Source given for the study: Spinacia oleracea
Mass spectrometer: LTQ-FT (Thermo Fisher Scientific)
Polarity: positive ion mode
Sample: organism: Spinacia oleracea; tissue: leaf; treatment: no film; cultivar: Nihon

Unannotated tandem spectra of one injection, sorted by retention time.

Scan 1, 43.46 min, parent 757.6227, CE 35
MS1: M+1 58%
mz <- c(491.4711, 556.4556, 585.2510, 616.4277, 670.5140, 680.4078, 739.2837)
intensity <- c(2, 5, 2, 2, 2, 1, 100)

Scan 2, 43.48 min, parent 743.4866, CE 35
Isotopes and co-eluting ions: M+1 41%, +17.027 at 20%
mz <- c(465.2078, 511.6148, 571.2889, 602.4285, 607.2386, 656.2792, 680.2870, 693.3110, 694.3126, 725.1033)
intensity <- c(5, 5, 100, 10, 21, 13, 6, 16, 15, 11)

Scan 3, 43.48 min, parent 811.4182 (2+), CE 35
mz <- c(666.1301, 680.0779, 681.0219, 723.0223, 736.2480, 736.9758, 787.7756, 1065.3848, 1164.4893, 1165.4896)
intensity <- c(32, 92, 18, 19, 68, 100, 14, 14, 27, 19)

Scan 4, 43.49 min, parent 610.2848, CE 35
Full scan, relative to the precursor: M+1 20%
mz <- c(195.1085, 365.2283, 368.1541, 397.1895, 398.2058, 436.1984, 448.1718, 449.2045, 577.2346, 578.2355)
intensity <- c(19, 13, 10, 100, 22, 13, 97, 24, 22, 9)

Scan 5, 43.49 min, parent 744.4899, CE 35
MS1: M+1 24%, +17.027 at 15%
mz <- c(300.3070, 311.0435, 317.1078, 571.8613, 572.4736, 603.5544, 607.4515, 656.1907, 684.1639, 726.2416)
intensity <- c(6, 7, 7, 48, 100, 18, 5, 9, 6, 25)

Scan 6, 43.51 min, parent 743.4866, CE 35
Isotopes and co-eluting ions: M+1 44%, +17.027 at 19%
mz <- c(571.3785, 601.5473, 602.3926, 607.1619, 608.3505, 655.6152, 656.2319, 693.5377, 724.9929, 728.0938)
intensity <- c(100, 6, 11, 14, 7, 13, 5, 33, 13, 11)

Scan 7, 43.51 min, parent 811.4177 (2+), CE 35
mz <- c(666.0699, 680.0668, 680.9128, 723.0836, 736.5822, 737.4376, 788.1193, 1164.4653, 1165.4360, 1221.4443)
intensity <- c(23, 69, 16, 13, 100, 16, 16, 18, 15, 10)

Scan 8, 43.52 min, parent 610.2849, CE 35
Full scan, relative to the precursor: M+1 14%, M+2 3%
mz <- c(195.1090, 236.2414, 365.2366, 368.1741, 397.2455, 398.2405, 436.1963, 448.1467, 449.1719, 577.2668)
intensity <- c(16, 9, 13, 11, 90, 22, 12, 100, 24, 21)

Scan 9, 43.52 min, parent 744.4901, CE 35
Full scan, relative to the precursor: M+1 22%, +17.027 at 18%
mz <- c(315.2198, 336.3297, 533.2314, 551.5345, 571.6006, 572.3943, 603.4200, 647.1098, 684.9520, 694.5042)
intensity <- c(3, 3, 4, 3, 18, 100, 28, 3, 18, 18)

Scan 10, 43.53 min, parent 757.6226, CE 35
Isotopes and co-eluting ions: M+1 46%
mz <- c(389.3224, 491.3068, 556.4965, 659.4080, 680.1830, 739.2711)
intensity <- c(1, 1, 4, 2, 4, 100)

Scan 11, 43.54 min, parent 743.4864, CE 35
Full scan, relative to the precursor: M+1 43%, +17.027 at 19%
mz <- c(335.3205, 571.4244, 602.5169, 607.2867, 608.2988, 646.8181, 655.8903, 656.9515, 693.5735, 725.2025)
intensity <- c(6, 100, 15, 12, 9, 7, 15, 7, 19, 7)

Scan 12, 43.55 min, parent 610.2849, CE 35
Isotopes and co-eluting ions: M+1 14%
mz <- c(195.1340, 236.0807, 365.2201, 368.1585, 397.2143, 398.2221, 436.1130, 448.1809, 449.2166, 577.2081)
intensity <- c(19, 9, 13, 12, 100, 25, 14, 100, 22, 24)

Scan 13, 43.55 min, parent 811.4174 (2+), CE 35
mz <- c(666.1030, 679.7213, 680.4530, 722.6097, 736.5513, 737.5023, 788.5372, 1164.4413, 1165.4814, 1221.4683)
intensity <- c(16, 32, 40, 16, 100, 14, 11, 16, 13, 10)

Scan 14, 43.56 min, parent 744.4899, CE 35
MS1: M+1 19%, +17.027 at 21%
mz <- c(356.3170, 572.3589, 603.5833, 607.4808, 608.4443, 646.6481, 656.8533, 694.5189, 697.3697, 726.2230)
intensity <- c(7, 100, 12, 9, 7, 6, 6, 9, 4, 5)

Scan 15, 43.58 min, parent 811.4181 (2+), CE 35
mz <- c(666.0815, 679.7140, 680.5167, 722.5198, 736.5271, 737.3158, 788.4696, 1164.4202, 1165.4653, 1221.4921)
intensity <- c(24, 40, 53, 19, 100, 16, 10, 19, 15, 11)

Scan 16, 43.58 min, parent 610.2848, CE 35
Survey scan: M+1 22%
mz <- c(195.0833, 365.2094, 368.1393, 397.2238, 398.1815, 436.1130, 448.2140, 449.2751, 577.2667, 578.2795)
intensity <- c(19, 15, 11, 99, 25, 12, 100, 22, 23, 9)

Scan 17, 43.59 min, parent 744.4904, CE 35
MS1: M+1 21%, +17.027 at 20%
mz <- c(571.8902, 572.5789, 603.4980, 608.3908, 646.6445, 656.6959, 694.4767, 695.3458, 705.1577, 726.0412)
intensity <- c(27, 100, 28, 6, 9, 8, 6, 9, 6, 16)

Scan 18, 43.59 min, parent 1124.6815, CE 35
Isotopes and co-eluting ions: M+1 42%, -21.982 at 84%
mz <- c(864.4220, 949.5811, 995.5354, 1038.5826, 1065.5061, 1066.5139, 1067.6205, 1096.5361, 1105.6926, 1106.5834)
intensity <- c(4, 2, 9, 6, 22, 100, 7, 3, 6, 24)

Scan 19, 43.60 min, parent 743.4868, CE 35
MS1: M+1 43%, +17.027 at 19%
mz <- c(311.2645, 571.4141, 601.3800, 602.5383, 607.2986, 608.2796, 655.8509, 656.6024, 693.6981, 725.0911)
intensity <- c(8, 100, 7, 9, 11, 6, 25, 11, 20, 11)

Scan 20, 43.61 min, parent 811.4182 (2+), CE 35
mz <- c(666.1106, 680.0795, 681.0355, 736.2897, 736.9708, 788.5075, 793.4572, 1164.4464, 1165.4634, 1222.4641)
intensity <- c(27, 90, 18, 52, 100, 22, 16, 22, 21, 15)

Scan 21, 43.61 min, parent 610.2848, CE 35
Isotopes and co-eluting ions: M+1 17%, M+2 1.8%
mz <- c(195.1270, 236.1439, 365.2390, 368.1236, 397.1812, 398.1832, 436.2259, 448.1943, 449.2675, 577.1974)
intensity <- c(18, 9, 14, 13, 95, 26, 12, 100, 27, 24)

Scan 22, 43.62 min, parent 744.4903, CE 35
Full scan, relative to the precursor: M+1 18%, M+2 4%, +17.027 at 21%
mz <- c(354.2876, 366.3216, 391.9808, 562.6174, 571.4087, 572.4503, 603.3838, 607.0076, 684.4319, 694.3998)
intensity <- c(9, 6, 8, 7, 13, 100, 23, 12, 9, 16)

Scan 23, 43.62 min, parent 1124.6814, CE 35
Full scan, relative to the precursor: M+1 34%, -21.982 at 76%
mz <- c(994.5408, 995.5649, 1037.8514, 1038.6104, 1065.5823, 1066.5444, 1067.5226, 1096.6672, 1105.5537, 1106.5474)
intensity <- c(5, 9, 4, 4, 48, 100, 7, 4, 11, 27)

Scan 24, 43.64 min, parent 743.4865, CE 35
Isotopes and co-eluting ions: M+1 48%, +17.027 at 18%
mz <- c(335.3218, 571.3881, 602.4884, 607.2587, 608.2428, 656.0635, 680.2409, 693.5530, 714.4241, 725.1794)
intensity <- c(3, 100, 12, 23, 4, 24, 7, 27, 5, 7)

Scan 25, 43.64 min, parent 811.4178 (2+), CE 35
mz <- c(666.1110, 680.0866, 681.0256, 723.0249, 736.6096, 737.4405, 788.1524, 1164.4034, 1165.4865, 1221.4723)
intensity <- c(23, 71, 12, 14, 100, 16, 18, 19, 17, 11)

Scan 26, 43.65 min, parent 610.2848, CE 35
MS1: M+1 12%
mz <- c(195.1688, 365.2024, 368.0786, 397.1768, 398.2540, 436.1968, 448.1840, 449.2617, 577.2510, 578.2915)
intensity <- c(19, 15, 14, 95, 32, 11, 100, 26, 24, 11)

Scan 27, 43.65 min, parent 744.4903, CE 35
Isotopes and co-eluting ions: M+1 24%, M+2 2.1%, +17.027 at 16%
mz <- c(315.3016, 335.0619, 336.2065, 512.3922, 571.8069, 572.5054, 590.6298, 603.5408, 656.8298, 726.4074)
intensity <- c(13, 11, 10, 10, 33, 100, 11, 31, 23, 22)

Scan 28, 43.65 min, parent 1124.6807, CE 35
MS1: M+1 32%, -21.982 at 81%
mz <- c(864.4019, 994.5254, 995.5463, 1038.5533, 1065.5464, 1066.5461, 1067.5972, 1096.5613, 1105.5850, 1106.5695)
intensity <- c(3, 5, 8, 6, 54, 100, 5, 3, 12, 27)

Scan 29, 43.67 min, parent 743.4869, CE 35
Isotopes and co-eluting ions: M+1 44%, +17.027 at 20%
mz <- c(317.3406, 571.4394, 602.4463, 607.2463, 608.3680, 646.4719, 655.5312, 684.7066, 693.3267, 724.9706)
intensity <- c(5, 100, 10, 9, 6, 6, 16, 5, 17, 6)

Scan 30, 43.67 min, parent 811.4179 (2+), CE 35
mz <- c(666.0445, 679.7302, 680.4578, 722.5506, 736.5456, 737.4041, 788.5014, 1065.3533, 1164.4838, 1165.4768)
intensity <- c(24, 31, 50, 15, 100, 22, 13, 11, 22, 18)
